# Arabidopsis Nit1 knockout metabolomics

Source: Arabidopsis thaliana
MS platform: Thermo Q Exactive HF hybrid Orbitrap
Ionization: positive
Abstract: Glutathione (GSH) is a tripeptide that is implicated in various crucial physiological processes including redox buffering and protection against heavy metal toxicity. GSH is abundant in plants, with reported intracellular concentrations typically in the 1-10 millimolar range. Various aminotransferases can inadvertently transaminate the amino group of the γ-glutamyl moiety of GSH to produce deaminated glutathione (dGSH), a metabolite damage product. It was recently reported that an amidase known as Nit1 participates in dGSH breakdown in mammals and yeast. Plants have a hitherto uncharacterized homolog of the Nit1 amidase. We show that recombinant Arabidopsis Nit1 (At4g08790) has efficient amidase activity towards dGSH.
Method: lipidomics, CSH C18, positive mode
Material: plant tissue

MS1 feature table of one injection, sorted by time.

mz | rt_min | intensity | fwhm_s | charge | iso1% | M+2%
543.493 | 12.17 | 5.4e5 | 4 | 1 | 55 | -
698.662 | 12.17 | 4.8e5 | 2 | 1 | 52 | -
141.001 | 12.17 | 4.6e6 | 23 | - | - | -
144.175 | 12.17 | 8.4e5 | 31 | - | - | -
214.106 | 12.17 | 5.4e5 | 10 | - | - | -
920.917 | 12.18 | 2.5e6 | 2 | 1 | 71 | 26
749.697 | 12.19 | 1.8e6 | 2 | 1 | 54 | -
1081.966 | 12.19 | 7.6e5 | 2 | 1 | 84 | -
767.727 | 12.19 | 5.4e5 | 1 | - | - | -
1013.977 | 12.19 | 5.4e5 | 3 | - | - | -
1055.952 | 12.19 | 5.3e5 | 3 | 1 | 73 | -
986.964 | 12.19 | 3.6e6 | 2 | 1 | 82 | 33
687.681 | 12.19 | 1.2e6 | 2 | 1 | 61 | -
704.708 | 12.19 | 4.9e5 | 2 | - | - | -
1117.043 | 12.21 | 9.0e5 | 4 | 1 | 79 | 42
1091.027 | 12.21 | 1.9e6 | 2 | 1 | 82 | 27
1054.011 | 12.21 | 1.1e6 | 4 | 1 | 55 | -
998.964 | 12.23 | 4.2e6 | 2 | 1 | 81 | 28
1065.011 | 12.23 | 1.5e6 | 2 | 1 | 88 | 36
681.634 | 12.23 | 7.8e5 | 2 | 1 | 68 | -
613.571 | 12.23 | 6.8e5 | 3 | - | - | -
974.964 | 12.23 | 6.2e5 | 2 | - | - | -
1038.996 | 12.24 | 4.8e6 | 2 | 1 | 80 | 32
1079.027 | 12.25 | 3.4e6 | 2 | 1 | 82 | 31
948.948 | 12.25 | 1.2e6 | 2 | 1 | 70 | 26
1105.043 | 12.25 | 1.2e6 | 2 | 1 | 101 | -
1014.995 | 12.25 | 2.6e6 | 2 | 1 | 77 | 28
988.980 | 12.26 | 1.5e6 | 3 | 1 | 76 | 20
1119.057 | 12.26 | 4.8e5 | 3 | 1 | 98 | 39
397.383 | 12.26 | 4.6e5 | 3 | 1 | 35 | -
225.209 | 12.27 | 1.4e6 | 31 | - | - | -
850.618 | 12.27 | 1.1e6 | 3 | 1 | 58 | -
1026.995 | 12.28 | 3.7e6 | 2 | 1 | 81 | 47
211.194 | 12.28 | 1.9e6 | 19 | 1 | 12 | 37
613.572 | 12.28 | 6.6e5 | 3 | 1 | 60 | -
227.207 | 12.28 | 4.6e5 | 12 | - | - | -
681.634 | 12.29 | 1.9e6 | 2 | 1 | 51 | -
1071.983 | 12.29 | 7.2e5 | 2 | 1 | 70 | -
698.661 | 12.29 | 6.7e5 | 2 | - | - | -
1049.023 | 12.29 | 6.5e5 | 2 | 1 | 65 | -
479.393 | 12.29 | 1.9e6 | 34 | - | - | -
976.981 | 12.29 | 6.0e5 | 2 | 1 | 73 | 33
1133.074 | 12.29 | 5.5e5 | 2 | 1 | 84 | -
1107.057 | 12.30 | 1.6e6 | 2 | 1 | 70 | 37
367.336 | 12.32 | 6.4e5 | 4 | 1 | 36 | -
1055.027 | 12.33 | 1.8e6 | 2 | 1 | 68 | 30
1077.053 | 12.33 | 9.8e5 | 2 | 1 | 73 | -
1135.089 | 12.34 | 3.3e6 | 2 | 1 | 85 | 35
681.634 | 12.34 | 3.0e6 | 2 | 1 | 67 | 16
698.661 | 12.34 | 1.3e6 | 2 | 1 | 45 | -
1005.011 | 12.34 | 1.3e6 | 2 | 1 | 80 | 40
1100.012 | 12.34 | 1.1e6 | 2 | 1 | 91 | -
121.670 | 12.34 | 7.8e5 | 2 | - | - | -
121.782 | 12.34 | 6.6e5 | 2 | - | - | -
214.102 | 12.35 | 1.3e6 | 3 | - | - | -
1115.084 | 12.36 | 2.6e6 | 2 | 1 | 98 | 61
380.280 | 12.36 | 2.1e6 | 44 | - | - | -
492.405 | 12.36 | 1.5e6 | 25 | - | - | -
1109.074 | 12.36 | 1.1e6 | 2 | 1 | 90 | 50
279.145 | 12.36 | 9.9e5 | 6 | - | - | -
1129.101 | 12.36 | 7.5e5 | 1 | 1 | 86 | -
283.275 | 12.36 | 5.4e5 | 26 | - | - | -
532.440 | 12.36 | 5.3e5 | 17 | - | - | -
121.029 | 12.36 | 5.1e5 | 24 | - | - | -
149.030 | 12.36 | 4.6e5 | 8 | - | - | -
1083.058 | 12.37 | 1.7e6 | 2 | 1 | 83 | 42
613.571 | 12.37 | 6.3e5 | 2 | - | - | -
749.697 | 12.39 | 9.0e5 | 4 | 1 | 57 | -
1033.042 | 12.39 | 3.7e6 | 2 | 1 | 80 | 31
1138.109 | 12.39 | 1.4e6 | 2 | 1 | 35 | -
1073.075 | 12.39 | 9.6e5 | 2 | 1 | 84 | -
619.618 | 12.39 | 9.2e5 | 2 | 1 | 49 | -
766.723 | 12.39 | 5.1e5 | 3 | 1 | 62 | -
1137.105 | 12.40 | 1.2e6 | 2 | - | - | -
1177.137 | 12.40 | 7.8e5 | 2 | 1 | 99 | -
149.018 | 12.40 | 5.0e5 | 3 | - | - | -
209.081 | 12.42 | 3.3e6 | 8 | - | - | -
167.034 | 12.42 | 1.2e6 | 14 | - | - | -
1111.091 | 12.42 | 5.0e5 | 2 | 1 | 97 | 50
1191.152 | 12.42 | 3.1e6 | 2 | 1 | 105 | 40
1156.075 | 12.42 | 5.6e5 | 2 | 1 | 102 | -
367.268 | 12.43 | 2.8e6 | 33 | - | - | -
1061.074 | 12.43 | 1.2e6 | 2 | 1 | 82 | 34
338.342 | 12.43 | 7.4e5 | 24 | 1 | 27 | -
214.106 | 12.43 | 7.1e5 | 30 | - | - | -
160.023 | 12.43 | 6.8e5 | 61 | - | - | -
1101.105 | 12.44 | 1.3e6 | 2 | 1 | 82 | -
132.138 | 12.44 | 1.1e6 | 41 | - | - | -
121.029 | 12.44 | 6.1e5 | 16 | - | - | -
1166.139 | 12.44 | 4.8e5 | 2 | - | - | -
131.163 | 12.44 | 4.3e6 | 8 | - | - | -
135.084 | 12.44 | 5.0e5 | 7 | - | - | -
219.048 | 12.45 | 1.0e6 | 68 | - | - | -
214.074 | 12.45 | 7.4e5 | 53 | - | - | -
1179.151 | 12.46 | 1.7e6 | 3 | 1 | 93 | 38
1089.105 | 12.46 | 9.2e5 | 2 | 1 | 103 | -
131.163 | 12.48 | 4.5e6 | 9 | - | - | -
214.102 | 12.49 | 1.7e6 | 21 | - | - | -
144.175 | 12.49 | 1.2e6 | 31 | - | - | -
159.011 | 12.50 | 1.8e6 | 33 | - | - | -
210.084 | 12.50 | 5.2e5 | 4 | - | - | -
279.178 | 12.51 | 8.1e5 | 28 | - | - | -
191.071 | 12.53 | 2.6e6 | 4 | 1 | 12 | -
265.144 | 12.54 | 5.8e5 | 22 | - | - | -
381.284 | 12.54 | 5.0e5 | 34 | - | - | -
214.080 | 12.55 | 1.7e6 | 24 | - | - | -
216.095 | 12.55 | 1.2e6 | 66 | - | - | -
352.249 | 12.60 | 8.9e5 | 29 | 1 | 22 | -
338.233 | 12.64 | 6.4e5 | 27 | 1 | 25 | -
277.911 | 12.64 | 5.3e5 | 19 | - | - | -
323.197 | 12.65 | 1.0e6 | 22 | - | - | -
159.031 | 12.65 | 1.0e6 | 63 | - | - | -
236.072 | 12.67 | 2.8e6 | 23 | - | - | -
413.267 | 12.68 | 3.1e6 | 13 | 1 | 28 | -
156.113 | 12.69 | 2.1e6 | 10 | 1 | 9 | -
129.102 | 12.69 | 7.9e5 | 20 | - | - | -
579.293 | 12.69 | 4.7e5 | 3 | 1 | 32 | -
247.167 | 12.70 | 2.7e6 | 3 | 1 | 12 | -
216.923 | 12.70 | 2.5e6 | 3 | - | - | -
420.885 | 12.70 | 1.1e6 | 2 | - | - | -
352.898 | 12.70 | 1.1e6 | 2 | - | - | -
488.873 | 12.70 | 8.4e5 | 2 | - | - | -
218.920 | 12.70 | 7.9e5 | 3 | - | - | -
429.241 | 12.70 | 5.7e5 | 2 | - | - | -
362.927 | 12.70 | 2.4e6 | 2 | - | - | -
430.914 | 12.70 | 2.4e6 | 2 | - | - | -
317.115 | 12.70 | 2.0e6 | 3 | 1 | 19 | 8
498.902 | 12.70 | 1.1e6 | 2 | - | - | -
294.939 | 12.70 | 1.0e6 | 2 | - | - | -
158.964 | 12.70 | 1.0e6 | 2 | - | - | -
194.117 | 12.70 | 5.5e5 | 2 | - | - | -
242.121 | 12.71 | 2.2e6 | 3 | 1 | 10 | -
258.098 | 12.71 | 1.6e6 | 4 | 1 | 7 | 12
252.046 | 12.71 | 7.4e5 | 9 | - | - | -
300.145 | 12.72 | 2.6e6 | 6 | - | - | -
187.058 | 12.72 | 1.8e6 | 3 | 1 | 15 | 4
200.074 | 12.72 | 1.1e6 | 4 | - | - | -
284.994 | 12.72 | 1.0e6 | 2 | - | - | -
146.165 | 12.72 | 6.5e5 | 2 | - | - | -
214.074 | 12.72 | 6.0e5 | 9 | - | - | -
128.954 | 12.72 | 1.9e6 | 2 | - | - | -
198.957 | 12.72 | 1.1e6 | 3 | - | - | -
164.921 | 12.73 | 8.1e5 | 11 | - | - | -
264.929 | 12.74 | 9.1e5 | 3 | - | - | -
258.150 | 12.74 | 5.9e5 | 7 | - | - | -
362.927 | 12.75 | 1.0e6 | 5 | - | - | -
430.914 | 12.76 | 8.0e5 | 4 | 1 | 6 | -
294.939 | 12.76 | 6.3e5 | 4 | - | - | -
352.898 | 12.76 | 4.8e5 | 6 | - | - | -
